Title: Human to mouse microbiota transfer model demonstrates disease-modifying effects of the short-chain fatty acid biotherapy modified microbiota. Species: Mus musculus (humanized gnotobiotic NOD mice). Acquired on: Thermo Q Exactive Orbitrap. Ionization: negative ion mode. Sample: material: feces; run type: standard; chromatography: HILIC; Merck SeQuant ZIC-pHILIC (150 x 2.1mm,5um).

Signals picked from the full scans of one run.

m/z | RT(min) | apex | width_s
255.2762 | 3.49 | 3.0e5 | 7
106.0409 | 3.51 | 1.1e6 | 8
357.2643 | 3.51 | 1.0e6 | 20
314.0789 | 3.51 | 4.3e5 | 32
301.2173 | 3.52 | 3.1e5 | 23
269.2119 | 3.52 | 2.8e5 | 18
219.1752 | 3.54 | 1.5e6 | 41
236.1057 | 3.54 | 7.5e5 | 19
293.1758 | 3.55 | 6.0e6 | 18
94.9804 | 3.55 | 1.1e6 | 5
220.1465 | 3.55 | 4.8e5 | 18
236.0952 | 3.55 | 3.1e5 | 12
199.1702 | 3.57 | 1.3e7 | 16
206.1630 | 3.57 | 4.6e5 | 30
213.1859 | 3.58 | 7.4e5 | 18
279.1235 | 3.58 | 3.8e5 | 34
299.2012 | 3.58 | 2.4e5 | 16
413.1965 | 3.62 | 5.6e5 | 29
233.1545 | 3.62 | 4.9e5 | 29
240.0594 | 3.63 | 9.1e5 | 23
221.1546 | 3.63 | 8.1e5 | 30
239.0595 | 3.65 | 5.0e6 | 23
205.1596 | 3.66 | 2.7e6 | 33
224.0277 | 3.66 | 3.7e5 | 18
223.0282 | 3.68 | 2.1e6 | 24
241.0558 | 3.68 | 5.5e5 | 18
185.1545 | 3.69 | 1.1e6 | 18
172.1422 | 3.69 | 5.0e5 | 17
235.1702 | 3.69 | 4.6e5 | 36
99.0814 | 3.71 | 8.5e5 | 24
163.0616 | 3.72 | 7.8e5 | 18
109.0406 | 3.72 | 3.8e5 | 4
136.0516 | 3.72 | 2.9e5 | 6
107.0362 | 3.72 | 2.5e5 | 6
225.0248 | 3.72 | 2.3e5 | 22
171.1389 | 3.74 | 4.0e6 | 18
125.0971 | 3.74 | 3.4e5 | 24
253.1446 | 3.79 | 5.0e5 | 13
94.9805 | 3.80 | 1.3e6 | 17
211.1338 | 3.80 | 4.4e5 | 23
